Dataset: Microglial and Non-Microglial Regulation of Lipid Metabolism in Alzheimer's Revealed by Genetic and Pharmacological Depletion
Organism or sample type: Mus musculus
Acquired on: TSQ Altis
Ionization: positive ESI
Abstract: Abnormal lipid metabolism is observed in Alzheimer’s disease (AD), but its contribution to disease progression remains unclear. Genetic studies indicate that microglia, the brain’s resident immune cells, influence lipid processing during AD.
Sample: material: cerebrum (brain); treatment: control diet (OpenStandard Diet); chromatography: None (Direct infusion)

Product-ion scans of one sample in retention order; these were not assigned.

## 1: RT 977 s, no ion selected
1. 409.3354: 25
2. 412.2359: 27
3. 419.6926: 28
4. 425.9315: 25
5. 431.2116: 36
6. 432.1127: 100
7. 444.1063: 30
8. 445.8340: 25
9. 463.8446: 32
10. 471.3293: 29
11. 472.5000: 26
12. 483.0416: 28
13. 485.4232: 52
14. 485.9371: 30
15. 488.2591: 61
16. 502.1920: 42
17. 514.3275: 34
18. 521.4193: 28
19. 532.2667: 75
20. 536.1135: 42
21. 545.2560: 26
22. 546.0441: 26

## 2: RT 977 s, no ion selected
1. 411.0852: 29
2. 412.4116: 40
3. 414.4176: 26
4. 429.3150: 45
5. 432.1356: 100
6. 433.2509: 32
7. 433.9303: 30
8. 456.8094: 33
9. 458.0326: 28
10. 462.0286: 30
11. 465.2894: 45
12. 470.3694: 26
13. 486.2593: 93
14. 488.2017: 51
15. 494.4305: 33
16. 509.4140: 47
17. 524.3179: 26
18. 527.4505: 37
19. 532.3092: 47
20. 574.0331: 31
21. 579.5554: 32
22. 591.8188: 41

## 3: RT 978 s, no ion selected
1. 401.3226: 47
2. 406.7448: 32
3. 412.2642: 50
4. 421.0852: 47
5. 432.2519: 100
6. 434.1997: 57
7. 457.0862: 32
8. 461.3697: 93
9. 462.1250: 37
10. 464.3806: 72
11. 468.0510: 62
12. 472.4079: 40
13. 484.0727: 59
14. 486.4154: 57
15. 488.3651: 83
16. 494.0026: 39
17. 507.2737: 32
18. 509.5276: 49
19. 532.2792: 87
20. 544.4984: 47
21. 547.5021: 57
22. 597.1668: 34

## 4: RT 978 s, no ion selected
1. 405.2015: 42
2. 411.8994: 36
3. 412.7162: 31
4. 421.0557: 70
5. 432.1383: 100
6. 433.4364: 63
7. 434.1428: 41
8. 435.0000: 29
9. 438.9987: 36
10. 440.8834: 40
11. 458.3305: 33
12. 460.3380: 35
13. 470.1385: 69
14. 471.6151: 36
15. 472.5696: 50
16. 508.1758: 51
17. 509.6689: 33
18. 532.3849: 55
19. 533.5109: 51
20. 551.2710: 44
21. 553.2992: 41
22. 586.1683: 47

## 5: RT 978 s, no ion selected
1. 420.2114: 22
2. 432.2744: 100
3. 433.1239: 47
4. 434.1794: 18
5. 437.9177: 20
6. 439.1310: 20
7. 439.8887: 24
8. 443.2761: 28
9. 445.0846: 23
10. 454.8354: 16
11. 461.1434: 16
12. 483.1676: 17
13. 486.3977: 30
14. 488.1548: 16
15. 507.8457: 38
16. 509.5865: 39
17. 532.4485: 47
18. 536.4238: 19
19. 562.0021: 33
20. 573.2429: 21
21. 593.5928: 19
22. 599.0833: 16

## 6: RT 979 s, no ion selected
1. 412.8333: 17
2. 421.4012: 38
3. 430.1404: 18
4. 431.2365: 22
5. 432.2821: 100
6. 433.1754: 28
7. 434.2825: 22
8. 444.3036: 19
9. 457.4167: 18
10. 459.1095: 30
11. 462.4167: 36
12. 463.8787: 19
13. 477.9977: 30
14. 486.2904: 48
15. 488.2644: 29
16. 497.5023: 18
17. 503.5856: 20
18. 505.2303: 24
19. 506.9128: 25
20. 532.3641: 42
21. 539.4782: 24
22. 549.0323: 21

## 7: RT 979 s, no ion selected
1. 412.2278: 31
2. 417.1489: 20
3. 432.1531: 100
4. 434.3155: 14
5. 436.4188: 18
6. 444.3836: 19
7. 448.2837: 24
8. 451.0837: 13
9. 456.2072: 47
10. 458.5272: 25
11. 470.1383: 22
12. 486.2359: 17
13. 487.3132: 24
14. 491.0290: 17
15. 508.3749: 13
16. 509.3279: 37
17. 532.3013: 16
18. 533.2395: 32
19. 540.9376: 14
20. 548.2500: 15
21. 572.5842: 16
22. 582.6686: 15

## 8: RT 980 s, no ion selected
1. 407.3456: 16
2. 412.2930: 19
3. 414.4204: 14
4. 421.2207: 16
5. 432.1854: 100
6. 433.1115: 15
7. 448.3821: 14
8. 455.5023: 16
9. 460.4370: 31
10. 464.0412: 16
11. 465.8335: 17
12. 473.0294: 16
13. 474.1858: 16
14. 485.0778: 24
15. 486.5553: 17
16. 488.3712: 27
17. 502.2961: 16
18. 505.2313: 16
19. 508.1689: 31
20. 509.1864: 21
21. 532.3255: 24
22. 540.3357: 15

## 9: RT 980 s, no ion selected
1. 408.5016: 26
2. 412.4128: 26
3. 418.1502: 48
4. 420.0586: 28
5. 432.0288: 100
6. 432.5458: 62
7. 433.2086: 39
8. 434.0562: 33
9. 462.4176: 33
10. 470.2412: 29
11. 471.3571: 30
12. 476.1808: 28
13. 479.2107: 29
14. 485.8873: 59
15. 488.2223: 35
16. 508.1873: 30
17. 532.1207: 80
18. 533.3965: 38
19. 553.9169: 34
20. 574.3014: 31
21. 590.6400: 43
22. 597.3059: 30

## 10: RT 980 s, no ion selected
1. 412.2617: 30
2. 432.1541: 78
3. 433.2792: 24
4. 448.8007: 57
5. 450.5623: 27
6. 455.4178: 33
7. 464.1057: 65
8. 470.2909: 31
9. 472.2772: 27
10. 476.7022: 35
11. 486.1258: 75
12. 487.5057: 28
13. 488.2097: 57
14. 493.5010: 23
15. 500.4906: 62
16. 508.3316: 39
17. 524.6326: 32
18. 532.3022: 100
19. 546.3806: 27
20. 556.9785: 27
21. 593.5012: 26
22. 598.0833: 24

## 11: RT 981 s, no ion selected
1. 412.0846: 29
2. 416.0885: 30
3. 422.7152: 31
4. 432.1847: 100
5. 434.4829: 35
6. 435.1928: 41
7. 456.5336: 31
8. 459.0946: 30
9. 460.2495: 36
10. 465.8395: 58
11. 474.4810: 35
12. 481.4188: 31
13. 485.9688: 27
14. 488.3909: 30
15. 489.2824: 31
16. 508.2542: 37
17. 528.6909: 43
18. 532.2556: 33
19. 558.1422: 27
20. 564.8344: 31
21. 580.1204: 35
22. 585.7039: 39

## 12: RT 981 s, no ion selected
1. 406.8399: 14
2. 413.5835: 14
3. 420.5047: 17
4. 421.2136: 13
5. 432.1321: 100
6. 436.7254: 26
7. 440.7307: 24
8. 444.4456: 15
9. 449.3862: 18
10. 462.1048: 19
11. 465.2729: 23
12. 475.2925: 14
13. 485.8227: 17
14. 488.2424: 15
15. 506.2325: 14
16. 508.4377: 14
17. 515.4767: 32
18. 532.2791: 39
19. 532.8196: 21
20. 533.5122: 34
21. 537.3799: 14
22. 571.0939: 25
